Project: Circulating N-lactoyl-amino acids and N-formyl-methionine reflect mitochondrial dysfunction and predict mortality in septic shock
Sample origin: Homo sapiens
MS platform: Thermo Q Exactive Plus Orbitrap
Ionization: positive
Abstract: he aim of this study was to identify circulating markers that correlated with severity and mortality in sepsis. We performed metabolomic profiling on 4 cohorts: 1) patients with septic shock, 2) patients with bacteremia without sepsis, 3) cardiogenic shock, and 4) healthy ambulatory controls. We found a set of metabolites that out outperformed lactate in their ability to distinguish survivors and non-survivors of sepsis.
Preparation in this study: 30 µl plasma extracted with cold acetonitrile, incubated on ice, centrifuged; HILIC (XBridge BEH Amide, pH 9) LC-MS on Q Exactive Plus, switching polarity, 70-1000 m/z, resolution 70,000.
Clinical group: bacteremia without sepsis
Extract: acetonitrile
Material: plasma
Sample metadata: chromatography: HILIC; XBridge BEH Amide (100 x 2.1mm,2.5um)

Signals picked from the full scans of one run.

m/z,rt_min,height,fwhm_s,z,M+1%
341.008,3.89,3.5e4,11,-,-
272.795,3.89,3.5e4,11,-,-
430.316,3.91,4.7e5,5,1,25
168.066,3.91,1.4e5,6,-,-
134.027,3.91,9.3e4,5,-,-
274.165,3.91,7.0e4,6,-,-
171.063,3.91,6.2e4,4,-,-
170.081,3.91,5.4e4,21,-,-
172.133,3.91,4.9e4,11,-,-
88.022,3.91,4.4e4,16,-,-
224.128,3.93,3.1e5,6,1,13
82.945,3.93,2.6e5,16,-,-
125.071,3.93,1.7e5,53,-,-
198.862,3.93,9.8e4,15,-,-
263.103,3.93,8.2e4,6,-,-
219.084,3.93,6.5e4,8,-,-
140.904,3.93,5.4e4,14,-,-
376.269,3.93,4.9e4,6,-,-
129.102,3.93,3.8e4,37,-,-
285.085,3.93,3.6e4,5,-,-
75.055,3.95,2.2e5,78,-,-
544.305,3.95,1.1e5,5,-,-
98.071,3.95,9.6e4,54,-,-
238.071,3.95,8.0e4,7,-,-
300.181,3.95,6.3e4,7,-,-
220.119,3.95,5.9e4,11,-,-
290.160,3.95,5.0e4,5,-,-
176.092,3.95,4.2e4,7,-,-
226.119,3.95,3.6e4,5,-,-
104.992,3.97,2.6e5,14,-,-
100.076,3.97,2.3e5,8,-,-
174.113,3.97,1.4e5,5,-,-
227.053,3.97,7.1e4,4,-,-
270.170,3.97,6.8e4,9,-,-
275.106,3.97,5.8e4,5,-,-
416.593,3.97,5.2e4,6,2,55
139.988,3.97,4.6e4,15,-,-
173.165,3.97,4.5e4,5,-,-
200.005,3.97,4.3e4,14,-,-
175.985,3.97,3.7e4,11,-,-
202.994,3.97,3.5e4,13,-,-
160.133,3.99,4.8e4,8,-,-
128.933,3.99,4.6e4,22,-,-
205.051,3.99,4.0e4,8,-,-
522.154,4.02,2.6e5,6,1,25
307.020,4.02,2.3e5,4,-,-
128.954,4.02,7.8e4,6,-,-
176.038,4.02,7.1e4,6,-,-
107.967,4.02,5.5e4,9,-,-
118.123,4.04,9.7e5,5,1,6
244.154,4.04,7.1e5,7,1,16
118.065,4.04,5.0e5,7,-,-
265.035,4.04,2.8e5,6,-,-
73.076,4.04,1.8e5,13,-,-
428.300,4.04,1.7e5,5,-,-
305.125,4.04,1.0e5,8,-,-
542.289,4.04,6.8e4,6,-,-
476.337,4.04,4.9e4,6,-,-
290.196,4.04,4.4e4,5,-,-
475.133,4.06,3.5e5,6,1,30
157.076,4.06,3.3e5,6,-,-
143.073,4.06,1.9e5,7,-,-
701.204,4.06,1.7e5,5,-,-
344.102,4.06,1.3e5,7,-,-
273.065,4.06,1.3e5,5,-,-
675.351,4.06,1.2e5,5,-,-
219.076,4.06,1.0e5,5,-,-
176.128,4.06,9.9e4,11,-,-
517.331,4.06,8.0e4,6,-,-
533.091,4.06,6.9e4,5,-,-
88.112,4.06,3.7e4,12,-,-
131.049,4.08,8.4e5,5,-,-
132.081,4.08,6.8e5,7,1,11
87.055,4.08,6.4e5,7,-,-
206.095,4.08,5.2e5,5,-,-
431.169,4.08,5.1e5,5,1,22
130.065,4.08,4.3e5,7,-,-
170.060,4.08,3.0e5,7,-,-
271.075,4.08,3.0e5,5,-,-
117.057,4.08,2.4e5,8,-,-
560.306,4.08,2.4e5,5,-,-
317.103,4.08,1.9e5,5,-,-
293.057,4.08,1.6e5,6,-,-
138.013,4.08,1.2e5,12,-,-
338.150,4.08,1.1e5,6,-,-
160.076,4.08,1.1e5,6,-,-
183.069,4.08,1.0e5,11,-,-
565.261,4.08,8.7e4,5,-,-
218.092,4.08,8.4e4,32,-,-
355.004,4.08,7.2e4,5,-,-
81.053,4.08,4.8e4,5,-,-
144.081,4.10,9.6e5,7,1,17
126.012,4.10,6.1e5,5,-,-
86.096,4.10,5.7e5,5,-,-
114.091,4.10,4.5e5,53,-,-
260.047,4.10,3.1e5,5,-,-
760.290,4.10,2.4e5,5,-,-
93.070,4.10,2.2e5,5,-,-
220.108,4.10,2.1e5,31,-,-
297.005,4.10,2.0e5,5,-,-
74.024,4.10,2.0e5,5,-,-
611.343,4.10,1.6e5,7,-,-
174.055,4.10,1.2e5,8,-,-
142.065,4.10,1.2e5,7,-,-
448.077,4.10,1.0e5,5,-,-
287.160,4.10,8.9e4,9,-,-
228.076,4.10,7.7e4,6,-,-
300.134,4.10,7.7e4,18,-,-
170.092,4.10,7.6e4,16,-,-
284.023,4.10,7.2e4,7,-,-
266.106,4.10,7.2e4,19,-,-
782.568,4.10,6.7e4,19,-,-
268.104,4.10,6.2e4,7,-,-
502.221,4.10,6.0e4,5,-,-
392.287,4.10,5.1e4,50,-,-
330.098,4.10,5.0e4,11,-,-
91.054,4.12,1.0e6,5,1,9
190.086,4.12,7.1e5,6,1,11
121.078,4.12,4.3e5,6,-,-
207.113,4.12,3.9e5,7,-,-
77.038,4.12,3.6e5,7,-,-
759.286,4.12,2.9e5,7,-,-
148.076,4.12,2.3e5,6,-,-
668.400,4.12,2.3e5,6,-,-
85.028,4.12,2.2e5,5,-,-
184.060,4.12,2.2e5,5,-,-
198.062,4.12,2.1e5,5,-,-
436.122,4.12,2.0e5,7,-,-
102.046,4.12,1.9e5,6,-,-
758.569,4.12,1.8e5,14,1,37
282.027,4.12,1.8e5,6,-,-
144.102,4.12,1.8e5,8,-,-
121.065,4.12,1.7e5,6,-,-
119.073,4.12,1.6e5,6,-,-
765.333,4.12,1.5e5,9,1,41
105.070,4.12,1.5e5,6,-,-
760.583,4.12,1.4e5,15,-,-
291.031,4.12,1.4e5,9,-,-
175.119,4.12,1.3e5,13,-,-
409.066,4.12,1.3e5,5,-,-
380.256,4.12,1.2e5,21,-,-
305.186,4.12,1.2e5,15,-,-
104.062,4.12,1.1e5,6,-,-
115.075,4.12,8.9e4,6,-,-
308.172,4.12,7.7e4,7,-,-
188.049,4.12,7.6e4,7,-,-
161.128,4.12,6.6e4,7,-,-
304.212,4.12,6.6e4,16,-,-
203.053,4.12,6.5e4,14,-,-
155.045,4.12,5.9e4,11,-,-
364.142,4.12,5.2e4,7,-,-
228.232,4.12,5.0e4,72,-,-
446.135,4.12,4.4e4,32,-,-
378.240,4.12,4.2e4,11,-,-
192.105,4.13,1.1e6,6,1,12
94.065,4.13,9.1e5,6,1,7
175.079,4.13,8.4e5,6,-,-
136.076,4.13,7.1e5,6,1,13
303.095,4.13,6.7e5,5,-,-
281.113,4.13,6.5e5,6,1,15
247.048,4.13,5.9e5,6,-,-
253.056,4.13,5.7e5,8,-,-
448.305,4.13,5.4e5,6,1,23
563.299,4.13,4.2e5,5,1,23
851.004,4.13,3.6e5,6,1,26
302.196,4.13,2.8e5,6,-,-
397.111,4.13,2.4e5,8,-,-
794.468,4.13,2.4e5,6,1,48
590.237,4.13,1.9e5,6,-,-
337.142,4.13,1.8e5,13,-,-
319.069,4.13,1.7e5,5,-,-
163.086,4.13,1.6e5,6,-,-
711.351,4.13,1.6e5,3,-,-
666.384,4.13,1.5e5,7,-,-
412.284,4.13,1.5e5,6,-,-
173.081,4.13,1.2e5,6,-,-
275.124,4.13,1.2e5,6,-,-
158.118,4.13,1.1e5,12,-,-
631.395,4.13,1.1e5,6,-,-
117.114,4.13,1.1e5,14,-,-
430.295,4.13,1.1e5,8,-,-
264.126,4.13,9.8e4,5,-,-
371.124,4.13,9.8e4,6,-,-
314.149,4.13,9.1e4,15,-,-
481.218,4.13,8.1e4,13,-,-
781.267,4.13,7.8e4,11,-,-
147.113,4.13,7.5e4,8,-,-
890.015,4.13,7.3e4,5,-,-
261.094,4.13,7.2e4,6,-,-
440.117,4.13,6.1e4,6,-,-
323.054,4.13,6.0e4,5,-,-
528.198,4.13,6.0e4,19,-,-
514.182,4.13,6.0e4,7,-,-
462.267,4.13,5.8e4,13,-,-
123.055,4.13,5.4e4,8,-,-
329.005,4.13,5.1e4,45,-,-
89.079,4.13,3.9e4,9,-,-
333.144,4.13,3.5e4,26,-,-
646.416,4.15,5.7e5,7,1,43
651.371,4.15,2.8e5,7,1,43
470.287,4.15,2.4e5,5,-,-
234.167,4.15,2.3e5,7,-,-
214.144,4.15,1.6e5,9,-,-
477.213,4.15,1.4e5,13,1,30
236.171,4.15,1.4e5,5,-,-
228.026,4.15,1.3e5,9,-,-
513.299,4.15,1.2e5,9,-,-
707.907,4.15,1.0e5,5,-,-
673.353,4.15,9.4e4,7,-,-
120.124,4.15,8.0e4,8,-,-
313.085,4.15,7.8e4,3,-,-
578.416,4.15,6.8e4,5,-,-
399.326,4.15,6.4e4,11,-,-
676.211,4.15,6.0e4,13,-,-
494.080,4.15,3.9e4,8,-,-
296.149,4.17,4.8e5,6,1,15
290.134,4.17,3.8e5,11,-,-
664.369,4.17,3.0e5,7,1,43
149.019,4.17,2.5e5,9,-,-
226.024,4.17,1.2e5,9,-,-
257.155,4.17,1.2e5,5,-,-
333.078,4.17,8.9e4,9,-,-
644.400,4.17,7.5e4,6,-,-
451.136,4.19,7.9e5,10,1,20
256.118,4.19,2.9e5,6,-,-
654.229,4.19,2.3e5,12,-,-
268.009,4.19,1.4e5,7,-,-
268.090,4.19,1.4e5,7,-,-
135.003,4.19,1.3e5,10,-,-
693.362,4.19,1.1e5,7,1,30
203.139,4.19,8.7e4,8,-,-
632.363,4.19,7.4e4,8,-,-
74.071,4.19,6.7e4,7,-,-
317.161,4.19,6.6e4,22,-,-
304.154,4.19,6.3e4,7,-,-
583.255,4.19,4.8e4,8,-,-
312.155,4.19,4.6e4,13,-,-
591.317,4.19,4.2e4,6,-,-
132.051,4.21,3.2e5,8,-,-
444.222,4.21,2.1e5,5,-,-
304.162,4.21,1.6e5,6,-,-
473.118,4.21,1.5e5,9,-,-
326.146,4.21,1.5e5,9,-,-
620.400,4.21,1.3e5,8,1,38
86.069,4.21,1.3e5,6,-,-
217.068,4.21,1.3e5,7,-,-
223.021,4.21,1.2e5,7,-,-
82.945,4.21,9.0e4,5,-,-
495.147,4.21,8.4e4,5,-,-
408.179,4.21,8.2e4,19,-,-
123.084,4.21,6.7e4,30,-,-
248.078,4.21,5.8e4,6,-,-
199.180,4.21,4.8e4,25,-,-
761.587,4.21,4.2e4,19,-,-
120.056,4.21,4.1e4,30,-,-
176.066,4.23,1.1e6,5,-,-
144.982,4.23,2.6e5,19,-,-
857.802,4.23,2.6e5,4,-,-
176.139,4.23,1.5e5,15,-,-
301.118,4.23,1.1e5,16,-,-
511.283,4.23,1.0e5,8,-,-
188.092,4.23,9.9e4,5,-,-
642.382,4.23,9.0e4,7,-,-
489.299,4.23,8.3e4,6,-,-
131.277,4.23,7.5e4,5,-,-
138.066,4.23,5.7e4,51,-,-
786.600,4.23,5.3e4,7,-,-
572.270,4.23,4.9e4,6,-,-
609.356,4.23,4.8e4,7,-,-
495.237,4.23,4.2e4,6,-,-
73.028,4.23,4.1e4,10,-,-
122.071,4.23,4.0e4,21,-,-
112.087,4.23,3.4e4,15,-,-
815.817,4.25,9.8e5,6,1,21
115.087,4.25,5.1e5,5,1,12
257.074,4.25,3.3e5,6,-,-
248.043,4.25,2.6e5,8,-,-
319.116,4.25,1.4e5,5,-,-
521.214,4.25,1.4e5,6,-,-
289.069,4.25,1.4e5,8,-,-
158.093,4.25,1.3e5,9,-,-
75.031,4.25,1.2e5,5,-,-
250.038,4.25,1.1e5,6,-,-
358.207,4.25,1.0e5,5,-,-
190.107,4.25,8.4e4,8,-,-
150.077,4.25,7.9e4,7,-,-
291.065,4.25,5.9e4,5,-,-
440.228,4.25,4.5e4,5,-,-
577.225,4.25,4.3e4,5,-,-
88.319,4.27,7.0e5,4,-,-
188.067,4.27,3.6e5,5,-,-
173.129,4.27,3.3e5,8,-,-
981.951,4.27,3.1e5,7,1,41
101.105,4.27,1.9e5,6,-,-
100.991,4.27,1.9e5,7,-,-
88.318,4.27,1.1e5,5,-,-
273.048,4.27,1.1e5,6,-,-
985.946,4.27,1.1e5,6,-,-
934.951,4.27,7.0e4,6,-,-
97.076,4.27,6.6e4,14,-,-
402.285,4.27,6.2e4,7,-,-
93.065,4.27,5.5e4,18,-,-
840.366,4.27,5.2e4,7,-,-
558.881,4.27,5.1e4,7,-,-
98.060,4.27,4.7e4,25,-,-
572.235,4.27,4.5e4,13,-,-
178.036,4.27,4.2e4,24,-,-
288.181,4.27,4.0e4,12,-,-
212.103,4.29,9.3e5,5,-,-
835.914,4.29,6.4e5,6,1,26
640.369,4.29,3.5e5,6,1,40
86.427,4.29,2.8e5,6,-,-
88.431,4.29,1.4e5,6,-,-
90.055,4.29,1.3e5,7,-,-
898.934,4.29,8.4e4,7,-,-
86.426,4.29,5.0e4,5,-,-
187.058,4.29,4.3e4,7,-,-
576.106,4.31,1.0e6,6,1,22
582.126,4.31,5.2e5,6,1,18
618.385,4.31,2.1e5,8,1,29
277.105,4.31,1.7e5,5,-,-
638.355,4.31,1.4e5,8,-,-
604.108,4.31,1.2e5,5,-,-
654.007,4.31,1.1e5,4,-,-
255.123,4.31,9.6e4,5,-,-
822.919,4.31,8.2e4,7,-,-
192.102,4.31,7.2e4,6,-,-
223.108,4.31,6.7e4,5,-,-
395.195,4.31,6.5e4,29,-,-
189.123,4.31,5.8e4,17,-,-
477.150,4.31,5.2e4,13,-,-
155.070,4.31,4.9e4,7,-,-
295.152,4.31,3.6e4,5,-,-
123.055,4.31,3.6e4,7,-,-
263.139,4.33,5.3e5,6,1,15
396.043,4.33,3.9e5,7,1,17
629.496,4.33,2.9e5,6,2,38
364.098,4.33,2.4e5,5,-,-
245.077,4.33,2.2e5,6,-,-
598.088,4.33,2.0e5,12,-,-
253.128,4.33,1.5e5,5,-,-
270.155,4.33,1.5e5,5,-,-
324.058,4.33,7.0e4,6,-,-
209.056,4.33,6.5e4,5,-,-
125.004,4.33,6.2e4,7,-,-
286.061,4.33,5.2e4,7,-,-
184.133,4.33,4.6e4,6,-,-
210.021,4.33,4.2e4,7,-,-
352.053,4.33,4.1e4,6,-,-
142.086,4.35,7.5e5,7,1,7
242.068,4.35,6.5e5,7,2,24
519.088,4.35,3.4e5,7,1,25
374.035,4.35,1.1e5,7,-,-
279.157,4.35,8.3e4,10,-,-
115.050,4.35,8.0e4,11,-,-
126.012,4.35,8.0e4,6,-,-
160.043,4.35,6.6e4,5,-,-
134.058,4.35,5.9e4,10,-,-
390.009,4.35,5.8e4,5,-,-
386.124,4.35,4.5e4,25,-,-
111.053,4.37,3.6e5,6,-,-
159.113,4.37,3.5e5,6,-,-
171.017,4.37,3.1e5,6,-,-
615.374,4.37,1.6e5,6,-,-
116.034,4.37,1.3e5,6,-,-
606.348,4.37,1.2e5,10,1,33
385.310,4.37,1.1e5,6,-,-
89.071,4.37,9.6e4,18,-,-
546.254,4.37,9.0e4,6,-,-
931.897,4.37,7.5e4,5,-,-
400.269,4.37,7.3e4,8,-,-
610.359,4.37,5.4e4,10,-,-
289.041,4.37,5.3e4,8,-,-
203.116,4.37,3.9e4,7,-,-
71.060,4.37,3.7e4,8,-,-
422.195,4.37,3.6e4,10,-,-
268.090,4.39,6.5e5,6,1,11
632.400,4.39,2.3e5,6,1,36
184.097,4.39,2.1e5,8,-,-
304.161,4.39,2.0e5,7,-,-
134.118,4.39,1.9e5,12,-,-
284.064,4.39,1.7e5,6,-,-
209.102,4.39,1.6e5,5,-,-
616.370,4.39,1.2e5,6,-,-
637.355,4.39,1.1e5,6,-,-
403.320,4.39,1.0e5,6,-,-
301.096,4.39,7.8e4,6,-,-
124.076,4.39,7.6e4,11,-,-
115.095,4.39,3.8e4,19,-,-
221.092,4.41,6.7e5,6,-,-
160.097,4.41,6.6e5,5,-,-
277.097,4.41,2.5e5,5,-,-
857.802,4.41,1.6e5,7,-,-
165.014,4.41,1.3e5,10,-,-
746.468,4.41,1.2e5,5,-,-
237.087,4.41,9.9e4,6,-,-
305.086,4.41,9.3e4,5,-,-
292.174,4.41,9.0e4,8,-,-
413.017,4.41,8.2e4,8,-,-
283.033,4.41,8.2e4,7,-,-
